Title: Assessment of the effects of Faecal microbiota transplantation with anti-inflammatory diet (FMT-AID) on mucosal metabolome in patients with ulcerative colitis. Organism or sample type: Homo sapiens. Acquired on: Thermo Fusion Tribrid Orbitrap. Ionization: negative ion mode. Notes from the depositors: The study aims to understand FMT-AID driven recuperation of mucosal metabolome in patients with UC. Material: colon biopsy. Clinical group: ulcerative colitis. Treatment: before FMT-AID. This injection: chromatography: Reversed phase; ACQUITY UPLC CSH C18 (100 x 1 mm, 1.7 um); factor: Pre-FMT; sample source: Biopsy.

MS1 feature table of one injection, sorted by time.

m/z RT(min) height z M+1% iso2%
447.3328 10.80 3.0e5 1 26 -
116.9207 10.80 2.8e5 - - -
355.1583 10.80 2.4e5 1 10 -
117.9285 10.80 2.3e5 - - -
293.1795 10.80 2.2e5 1 16 -
99.9256 10.80 1.5e5 - - -
128.9496 10.80 1.4e5 - - -
255.2331 10.83 2.2e5 1 17 -
526.3150 10.83 1.3e5 1 23 -
329.2487 10.86 7.2e5 1 24 2
323.2594 10.86 5.6e5 1 19 -
436.3433 10.86 4.5e5 1 25 -
297.2436 10.86 3.1e5 1 18 -
564.3308 10.89 3.0e6 1 30 5
347.2592 10.89 1.3e6 1 24 2
524.2784 10.89 7.3e5 1 29 -
588.3307 10.89 6.8e5 1 31 5
393.2779 10.89 5.2e5 1 22 -
477.3433 10.89 1.5e5 1 31 -
299.2593 10.92 9.6e5 1 19 2
529.2808 10.92 2.1e5 1 34 -
403.3066 10.92 2.1e5 - - -
476.2784 10.94 3.5e6 1 25 3
526.2940 10.94 6.0e5 1 28 4
295.2280 10.97 1.8e5 1 20 -
395.2749 10.97 1.6e5 - - -
502.2941 11.00 2.7e5 1 27 -
466.3304 11.00 1.5e5 1 27 -
305.2488 11.03 4.8e5 1 20 -
249.1497 11.03 2.7e5 1 18 -
100.9334 11.06 1.8e6 - - -
495.3094 11.09 3.3e6 1 26 4
582.5103 11.09 5.0e5 1 35 7
608.3183 11.09 3.0e5 1 27 5
540.3309 11.12 1.5e7 1 28 5
530.3022 11.12 1.5e5 1 29 29
452.2785 11.18 1.2e7 1 23 4
281.2488 11.18 2.3e5 1 17 -
520.2658 11.18 1.9e5 1 20 -
271.2280 11.18 1.8e5 1 18 -
91.0035 11.21 3.4e6 - - -
115.9205 11.21 2.0e6 - - -
485.2807 11.21 2.5e5 1 24 25
381.1740 11.21 1.9e5 1 14 -
130.9440 11.24 2.2e6 - - -
460.2834 11.24 6.9e5 1 22 3
393.2779 11.24 5.2e5 1 21 34
655.4219 11.24 1.8e5 1 40 -
701.4274 11.24 1.7e5 1 44 -
528.3096 11.27 6.9e5 1 28 5
403.3066 11.27 5.1e5 1 23 3
634.3340 11.27 1.5e5 1 27 -
566.3464 11.30 4.4e6 1 29 5
695.4277 11.30 1.0e6 1 41 9
478.2941 11.33 1.8e7 1 25 4
297.2437 11.36 2.2e5 1 19 -
457.2266 11.36 1.4e5 1 26 -
331.2644 11.39 5.1e5 1 23 3
546.2814 11.39 3.2e5 1 23 4
616.3622 11.42 1.3e5 1 32 -
271.2280 11.45 5.3e5 1 17 -
524.3358 11.45 3.0e5 1 24 -
554.3465 11.48 1.3e5 1 30 -
436.2835 11.51 1.6e7 1 23 3
301.2175 11.51 8.0e5 1 20 2
504.2709 11.51 4.7e5 1 22 -
466.2939 11.54 4.2e5 1 23 -
419.3016 11.54 1.8e5 1 27 -
592.3621 11.57 4.8e5 1 30 6
449.3120 11.57 3.0e5 1 25 -
327.2541 11.57 1.9e5 1 19 -
504.3096 11.60 4.8e5 1 27 4
365.2465 11.60 4.1e5 1 19 32
526.3515 11.60 2.4e5 1 29 -
375.2753 11.60 1.6e5 - - -
130.9440 11.63 2.4e6 - - -
115.9205 11.63 2.2e6 - - -
438.2990 11.63 9.9e5 1 24 3
340.2034 11.63 3.5e5 - - -
91.0035 11.69 3.6e6 - - -
116.9284 11.69 1.1e6 - - -
568.3623 11.72 1.8e5 1 27 -
462.2992 11.74 4.8e6 1 25 3
530.2866 11.74 2.4e5 1 24 -
480.3096 11.77 9.7e5 1 23 3
113.9261 11.77 1.3e5 - - -
115.9205 11.80 2.6e6 - - -
429.1951 11.80 1.6e5 1 22 -
100.9334 11.83 2.5e6 - - -
375.2753 11.86 3.1e5 1 21 -
116.9207 11.86 3.0e5 - - -
99.9256 11.86 1.5e5 - - -
130.9440 11.89 2.9e6 1 1 3
174.9560 11.89 2.3e6 - - -
132.9233 11.89 4.9e5 - - -
131.9441 11.89 3.4e5 - - -
304.9142 11.89 2.7e5 1 5 -
192.9288 11.89 2.1e5 - - -
450.2992 11.89 2.1e5 1 25 -
110.9756 11.89 1.9e5 - - -
